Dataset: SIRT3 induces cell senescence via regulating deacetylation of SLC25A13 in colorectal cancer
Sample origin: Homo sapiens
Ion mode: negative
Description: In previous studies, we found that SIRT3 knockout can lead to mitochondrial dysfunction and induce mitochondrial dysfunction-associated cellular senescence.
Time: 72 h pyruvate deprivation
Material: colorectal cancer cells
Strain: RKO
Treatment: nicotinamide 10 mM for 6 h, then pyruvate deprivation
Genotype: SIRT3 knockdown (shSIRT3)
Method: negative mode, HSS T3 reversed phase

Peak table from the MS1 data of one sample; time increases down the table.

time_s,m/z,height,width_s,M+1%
547,179.0333,6.8e5,7,-
547,460.1743,4.8e5,7,-
547,374.1740,4.0e5,4,-
547,375.1293,1.8e5,4,-
548,183.0646,7.9e5,5,-
548,545.2629,7.5e5,6,23
548,143.0695,2.9e5,105,-
549,208.0600,6.3e5,5,-
549,261.1332,4.3e5,5,-
549,135.0433,3.1e5,8,-
550,271.0665,2.3e5,4,-
550,218.0479,1.8e5,6,-
551,260.0916,9.3e5,5,-
551,438.1321,7.7e5,5,23
552,90.9316,6.5e5,175,-
552,200.1276,2.0e5,4,-
553,575.2732,1.9e5,4,-
554,185.0802,1.1e6,7,-
554,174.9544,6.2e5,116,-
554,365.0255,6.1e5,8,15
554,89.9238,3.4e5,124,-
554,690.2888,2.4e5,13,-
555,458.1044,8.9e5,14,24
555,452.1479,7.4e5,5,-
555,254.0658,6.6e5,5,-
555,350.1165,5.9e5,5,-
555,141.0902,2.4e5,6,-
556,129.0538,1.6e6,10,-
556,244.0636,9.3e5,5,-
556,236.0914,9.1e5,5,-
556,263.1488,3.2e5,10,-
556,210.0758,1.9e5,11,-
557,628.2995,7.8e5,5,33
557,166.0492,2.5e5,10,-
557,245.1382,2.3e5,6,-
558,212.0913,9.1e5,5,-
558,148.0498,7.5e5,66,-
558,686.3048,4.0e5,5,-
558,245.0919,3.0e5,5,-
558,119.0232,2.9e5,92,-
558,160.0499,2.1e5,121,-
558,157.0601,1.9e5,122,-
558,133.0389,1.8e5,119,-
558,205.0714,1.7e5,35,-
559,297.1330,5.2e5,10,-
559,276.0864,4.7e5,5,-
559,193.0716,1.8e5,37,-
560,127.0745,1.3e6,5,-
560,446.1949,6.0e5,7,-
560,91.0283,3.8e5,78,-
560,359.1334,3.3e5,5,-
560,119.0484,3.3e5,4,-
560,577.1586,2.1e5,10,-
560,671.3050,2.1e5,4,-
561,179.0332,6.5e5,7,-
561,343.2043,5.6e5,4,-
561,147.0433,4.5e5,5,-
561,174.0543,4.5e5,5,-
561,215.0083,3.7e5,103,-
561,241.1068,2.1e5,6,-
562,425.1371,8.1e5,5,-
562,135.0433,4.7e5,5,-
562,578.1585,2.0e5,7,-
562,207.0648,1.9e5,4,-
563,400.1895,5.5e5,6,-
563,502.2208,3.3e5,6,-
563,450.0162,2.7e5,6,-
563,429.1128,1.9e5,4,-
564,451.0249,1.2e6,7,21
564,373.0822,8.9e5,8,-
564,397.1761,5.7e5,6,-
564,392.1846,5.6e5,5,-
564,475.1187,4.6e5,5,-
564,414.0959,3.4e5,8,-
564,703.2086,3.2e5,6,-
564,178.0605,2.4e5,121,-
564,345.1837,1.8e5,8,-
565,496.0226,7.5e5,6,26
565,273.1233,5.4e5,8,-
565,166.0604,3.5e5,102,-
565,323.1057,3.3e5,8,-
565,492.0281,2.5e5,7,-
565,458.0197,2.5e5,5,-
565,406.1426,1.9e5,6,-
565,205.0339,1.8e5,93,-
566,140.0447,5.7e5,102,-
566,175.0608,3.6e5,78,-
566,303.1371,3.6e5,4,-
566,189.1116,3.4e5,8,-
566,164.0335,2.8e5,15,-
566,189.0764,2.2e5,38,-
566,146.0341,2.2e5,85,-
566,98.0341,1.8e5,96,-
567,136.0498,1.3e6,100,-
567,107.0232,1.1e6,106,-
567,95.0232,9.1e5,103,-
567,332.2178,9.0e5,5,-
567,148.0498,7.9e5,31,-
567,82.0280,7.8e5,156,-
567,196.0599,7.3e5,5,20
